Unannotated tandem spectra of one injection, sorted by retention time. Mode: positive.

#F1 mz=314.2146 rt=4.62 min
146.059 12
158.059 16
159.070 21
160.073 32
170.103 5
172.076 26
173.083 5
175.065 12
183.074 7
184.076 53
185.082 16
186.090 10
196.077 6
198.091 10
199.100 5
200.102 9
207.029 10
216.084 5
224.109 7
225.044 20
226.046 5
226.119 10
228.026 5
238.129 5
296.200 11
299.068 10
312.198 15
314.214 100

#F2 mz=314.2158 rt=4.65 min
144.049 4
146.061 6
158.065 15
159.070 41
160.075 9
162.054 16
171.071 5
172.077 48
173.083 9
174.055 6
175.064 18
176.069 7
183.068 5
184.076 24
185.085 8
186.093 6
188.073 19
196.077 4
197.085 8
198.093 11
200.102 5
209.088 6
212.105 12
216.100 11
226.127 5
272.205 4
296.204 15
314.212 100

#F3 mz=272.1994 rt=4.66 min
103.068 3
117.056 3
133.049 4
146.064 4
147.067 3
158.063 10
159.070 25
160.067 3
168.081 3
169.091 4
172.075 20
173.083 5
175.062 15
176.064 3
181.090 2
184.077 33
185.084 23
186.063 12
187.061 3
188.073 4
190.076 3
198.099 2
200.068 5
201.074 3
202.083 3
214.123 5
270.185 44
272.201 100

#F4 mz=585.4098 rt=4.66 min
123.012 6
159.066 5
172.075 9
184.079 6
222.019 5
276.159 5
286.173 8
288.204 24
289.198 10
296.202 13
297.233 8
298.098 6
298.218 100
299.218 19
300.199 9
314.204 6
478.090 5

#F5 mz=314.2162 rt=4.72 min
132.045 12
145.050 9
146.059 8
158.060 12
159.069 100
160.075 13
162.056 22
172.076 80
173.080 12
174.059 10
175.064 32
176.073 8
183.066 16
184.075 40
185.083 15
186.086 12
188.074 16
198.095 13
199.095 8
200.107 10
202.087 13
210.087 7
212.111 17
216.101 9
224.106 8
226.128 6
296.202 22
312.198 18

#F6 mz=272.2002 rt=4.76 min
92.068 12
130.066 13
141.069 10
145.042 14
156.082 13
159.068 94
160.075 18
168.089 14
172.082 47
173.084 12
174.062 6
175.065 41
183.068 9
184.076 33
185.089 20
186.056 9
187.100 9
188.080 9
190.085 10
199.062 11
201.074 12
228.158 12
228.977 19
270.190 62
272.200 100

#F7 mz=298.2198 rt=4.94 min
130.066 2
135.130 1
154.058 2
159.069 24
160.074 3
162.062 2
168.078 5
169.082 1
172.074 15
173.084 4
183.075 5
184.074 26
185.082 18
186.089 6
187.098 2
188.078 1
191.061 3
196.069 2
198.090 7
199.096 1
200.100 2
208.996 2
210.097 3
211.107 7
240.163 1
240.954 2
296.207 4
298.217 100

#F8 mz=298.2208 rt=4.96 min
148.073 1
158.061 4
159.069 30
160.071 6
162.062 1
168.083 6
172.074 18
173.081 5
174.091 1
177.058 1
183.071 2
184.076 32
185.084 30
186.092 12
187.096 1
196.080 2
198.088 4
199.103 1
200.108 1
201.080 1
210.094 4
211.095 2
212.100 2
214.124 3
255.187 1
256.176 1
296.202 14
298.217 100

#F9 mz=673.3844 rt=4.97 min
129.101 9
153.047 8
161.138 9
169.041 21
171.144 7
186.107 6
211.135 21
221.032 9
287.122 6
288.192 8
288.355 7
315.109 58
316.112 6
317.125 8
333.126 24
357.192 12
373.159 8
381.262 52
382.283 13
393.106 8
467.280 7
503.242 14
506.052 8
527.320 40
528.319 17
539.953 11
541.168 8
673.377 100

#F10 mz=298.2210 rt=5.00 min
130.066 2
158.057 2
159.067 46
160.074 5
168.082 5
172.076 31
173.083 3
175.062 1
184.077 53
185.083 26
186.089 10
198.090 5
199.095 2
200.102 2
212.106 1
214.118 1
242.152 1
298.218 100

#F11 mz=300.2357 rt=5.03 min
159.069 26
160.072 7
168.081 3
172.077 17
173.084 3
174.087 1
175.058 1
182.095 1
183.072 1
184.077 18
185.084 18
186.092 7
187.104 1
198.091 4
298.217 45
300.233 100

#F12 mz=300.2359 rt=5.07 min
159.068 24
160.072 4
168.085 2
169.083 3
172.078 13
173.080 3
175.064 2
184.076 27
185.083 16
186.089 5
198.091 4
298.217 73
300.233 100

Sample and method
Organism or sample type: Pseudomonas aeruginosa
Mass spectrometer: microTOF LC
Run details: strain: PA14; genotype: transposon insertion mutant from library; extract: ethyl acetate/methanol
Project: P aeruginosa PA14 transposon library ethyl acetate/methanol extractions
